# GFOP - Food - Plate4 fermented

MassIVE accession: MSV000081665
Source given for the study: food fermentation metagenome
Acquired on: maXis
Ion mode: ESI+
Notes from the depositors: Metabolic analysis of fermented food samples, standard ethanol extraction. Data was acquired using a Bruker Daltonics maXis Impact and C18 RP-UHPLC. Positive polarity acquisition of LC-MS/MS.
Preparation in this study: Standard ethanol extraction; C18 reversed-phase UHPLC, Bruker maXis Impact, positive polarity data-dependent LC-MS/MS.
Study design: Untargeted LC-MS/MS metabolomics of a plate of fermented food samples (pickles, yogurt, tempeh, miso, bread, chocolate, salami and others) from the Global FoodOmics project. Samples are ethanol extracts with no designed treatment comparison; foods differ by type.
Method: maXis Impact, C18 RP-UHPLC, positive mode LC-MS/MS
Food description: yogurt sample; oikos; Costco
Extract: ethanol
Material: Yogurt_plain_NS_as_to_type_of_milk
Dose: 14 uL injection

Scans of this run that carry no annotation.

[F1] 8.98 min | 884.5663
89.061	4
109.102	5
121.102	2
133.087	15
155.109	3
177.113	5
199.134	71
200.139	9
247.245	2
265.254	6
287.151	3
305.158	3
309.282	100
310.286	21
311.289	4
331.182	2
349.182	3
415.232	4
437.241	5
459.264	2
481.267	5
525.294	5
569.320	4
745.508	2
798.994	4
820.492	3
821.007	3
884.568	5

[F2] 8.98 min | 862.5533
89.061	4
109.102	6
133.086	6
155.109	3
173.120	2
177.115	2
199.135	65
200.138	7
265.254	6
309.282	100
310.285	18
331.180	2
393.216	2
437.237	2
481.267	4
525.297	2
613.433	2
862.554	3

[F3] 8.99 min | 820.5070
89.061	2
109.103	4
133.084	1
155.110	1
177.116	2
199.135	30
200.137	3
203.056	1
243.159	1
247.244	2
265.253	3
266.258	1
305.163	1
309.235	1
309.281	36
310.285	8
311.289	1
349.187	1
371.204	2
415.238	1
437.238	2
525.294	2
527.162	2
817.499	2
817.994	3
818.521	1
819.007	1
820.505	100

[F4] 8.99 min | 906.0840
87.046	5
109.102	6
133.087	13
177.107	4
199.134	72
200.139	7
265.254	5
309.282	100
310.285	33
375.235	5
437.238	5
481.268	5
701.492	4
745.520	5
820.508	15
821.008	10
821.505	6
822.018	4
842.517	11
843.027	9
843.513	4
865.006	4
902.560	5
903.056	5
903.561	6
904.042	4
904.552	4
906.072	6

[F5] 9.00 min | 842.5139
67.055	1
89.062	2
109.104	3
133.087	4
155.109	2
173.120	1
177.115	2
184.073	1
199.135	28
200.139	4
265.257	2
305.161	1
309.283	41
310.287	9
311.293	2
331.179	1
353.313	1
437.240	2
459.266	1
481.267	2
503.278	1
525.293	2
547.316	1
613.433	1
701.489	1
839.508	1
840.020	2
842.518	100

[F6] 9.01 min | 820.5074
89.061	2
109.105	3
133.084	2
155.109	2
173.113	1
177.110	1
199.134	26
200.138	2
247.244	1
265.257	2
305.160	1
309.282	39
310.288	9
311.287	2
349.191	1
393.214	1
415.226	1
481.267	1
525.374	1
527.161	2
591.349	1
657.466	1
798.494	1
817.505	1
818.016	1
818.483	1
818.531	1
820.505	100

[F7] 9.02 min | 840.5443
89.060	5
109.102	11
133.087	10
137.060	3
155.109	4
175.098	3
177.115	7
184.075	5
199.136	63
200.140	5
243.129	4
247.244	3
265.257	5
266.257	2
305.157	3
309.284	100
310.284	18
393.212	2
415.236	4
437.242	4
481.269	6
525.293	5
569.312	3
569.406	3
701.496	3
745.518	2
837.024	5
840.534	4

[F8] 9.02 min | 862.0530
109.102	6
133.089	10
155.108	6
177.113	6
199.135	64
200.139	7
213.145	3
239.154	3
309.281	100
310.286	14
365.108	4
393.218	3
415.234	4
437.246	3
459.264	4
481.268	4
503.284	3
525.300	3
527.146	3
689.222	4
690.222	3
701.489	3
776.477	5
776.973	4
789.547	4
798.491	5
859.026	4
859.518	5

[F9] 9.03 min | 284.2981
88.076	5
102.093	10
144.142	5
201.056	5
284.298	100

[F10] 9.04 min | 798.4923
89.059	2
109.102	6
133.089	1
155.111	2
184.078	2
199.135	21
200.138	2
247.240	2
265.253	3
309.282	38
310.285	11
311.289	3
331.179	1
371.208	1
393.218	3
437.242	3
503.291	1
525.286	2
776.468	2
795.483	3
795.999	1
796.493	2
798.491	100

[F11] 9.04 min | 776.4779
97.102	2
109.103	4
199.135	25
200.136	3
265.258	4
309.284	31
310.285	11
481.266	3
773.467	3
776.478	100

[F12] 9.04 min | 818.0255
109.101	6
133.088	10
149.135	4
155.107	5
177.113	9
199.135	62
200.138	8
243.127	4
265.252	8
266.254	4
309.283	100
310.287	20
311.287	6
437.238	4
503.286	4
635.368	4
754.965	4
776.482	5

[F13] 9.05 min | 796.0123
95.088	7
109.103	7
133.087	7
155.104	5
177.113	8
199.135	77
200.137	11
203.057	6
243.129	5
265.256	12
309.283	100
310.285	27
311.293	6
437.243	6
775.801	6
793.496	7
796.006	5

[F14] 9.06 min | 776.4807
89.063	3
133.087	5
155.106	3
199.134	16
200.142	4
213.150	4
265.253	5
309.283	38
310.290	8
311.293	3
365.107	3
437.236	2
754.463	3
773.795	4
776.479	100

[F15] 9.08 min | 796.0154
109.103	9
199.136	62
265.253	13
309.283	100
310.289	22
746.461	10
793.491	8

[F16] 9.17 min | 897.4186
109.029	1
181.086	1
197.083	5
198.087	1
219.066	4
267.125	3
268.130	1
307.119	2
377.161	1
395.174	1
437.183	1
455.193	4
456.198	1
465.217	3
466.219	1
483.226	3
484.229	1
809.367	2
810.369	1
837.394	1
897.419	100

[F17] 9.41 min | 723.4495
109.100	3
199.136	28
309.284	35
310.286	8
365.108	3
721.488	3
723.447	100

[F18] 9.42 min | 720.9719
199.136	100
247.239	16
309.283	85
310.287	33
527.172	16
577.532	19
719.448	16

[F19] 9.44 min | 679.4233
199.135	27
200.140	3
201.143	2
203.053	3
309.284	31
310.285	8
679.423	100

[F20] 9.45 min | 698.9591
109.103	11
199.101	10
199.135	100
309.285	63
310.282	17

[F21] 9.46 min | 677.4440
199.135	75
200.140	12
309.282	100
310.283	28

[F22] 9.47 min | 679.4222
145.049	2
199.136	30
200.135	2
203.059	3
309.284	20
310.288	8
679.420	100

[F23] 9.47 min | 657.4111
199.133	17
200.139	2
309.284	18
310.284	3
365.116	2
657.408	100

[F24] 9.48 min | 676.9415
199.135	66
200.136	14
309.282	100
310.294	21
542.767	12

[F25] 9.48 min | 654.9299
199.135	68
200.136	11
309.282	100
310.286	16

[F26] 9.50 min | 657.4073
199.135	17
309.283	21
310.284	8
657.407	100

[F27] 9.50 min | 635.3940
199.136	19
203.058	4
309.281	19
310.284	3
635.393	100

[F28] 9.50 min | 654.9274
199.135	77
309.282	100
310.289	32

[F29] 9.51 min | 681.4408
137.106	6
145.047	5
199.135	20
203.056	8
309.285	22
310.288	5
622.009	6
679.417	17
679.912	11
681.437	100

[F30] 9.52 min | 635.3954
109.103	3
199.136	21
284.811	3
309.283	23
310.289	6
365.112	3
635.394	100

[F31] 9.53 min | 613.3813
199.136	17
309.286	19
611.403	4
613.381	100

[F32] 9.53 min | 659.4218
199.136	21
309.284	23
310.285	8
365.109	4
657.411	14
657.913	10
659.425	100

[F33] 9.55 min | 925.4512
109.031	1
197.083	3
198.085	1
219.065	2
267.125	2
268.130	1
307.120	1
377.160	1
395.176	1
465.215	3
466.220	1
483.224	5
484.230	1
837.400	2
838.406	1
925.451	100

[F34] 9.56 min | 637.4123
199.137	16
200.145	6
309.286	26
310.288	5
635.393	14
635.895	9
637.409	100

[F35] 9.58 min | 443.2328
109.029	14
127.041	12
197.083	100
198.085	9
203.057	3
267.126	4

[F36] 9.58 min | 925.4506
109.030	1
181.085	1
197.083	5
198.086	1
219.066	2
267.125	3
268.128	1
307.117	2
377.161	1
395.172	1
465.216	4
466.216	1
483.227	6
484.229	2
837.398	2
838.401	1
925.451	100

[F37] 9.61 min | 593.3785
199.134	11
365.110	8
593.384	100

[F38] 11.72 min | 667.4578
135.004	5
365.105	5
452.289	4
667.455	100

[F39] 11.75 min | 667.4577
135.004	7
203.051	9
438.295	5
527.166	5
533.340	4
651.776	4
667.458	100

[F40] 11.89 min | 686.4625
87.047	6
135.003	11
347.097	7
365.110	19
475.294	8
509.112	5
509.157	15
510.339	8
527.157	9
686.457	100

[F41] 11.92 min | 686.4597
135.003	5
158.965	5
347.093	4
365.109	7
452.792	4
527.169	9
533.339	6
670.773	7
686.458	100
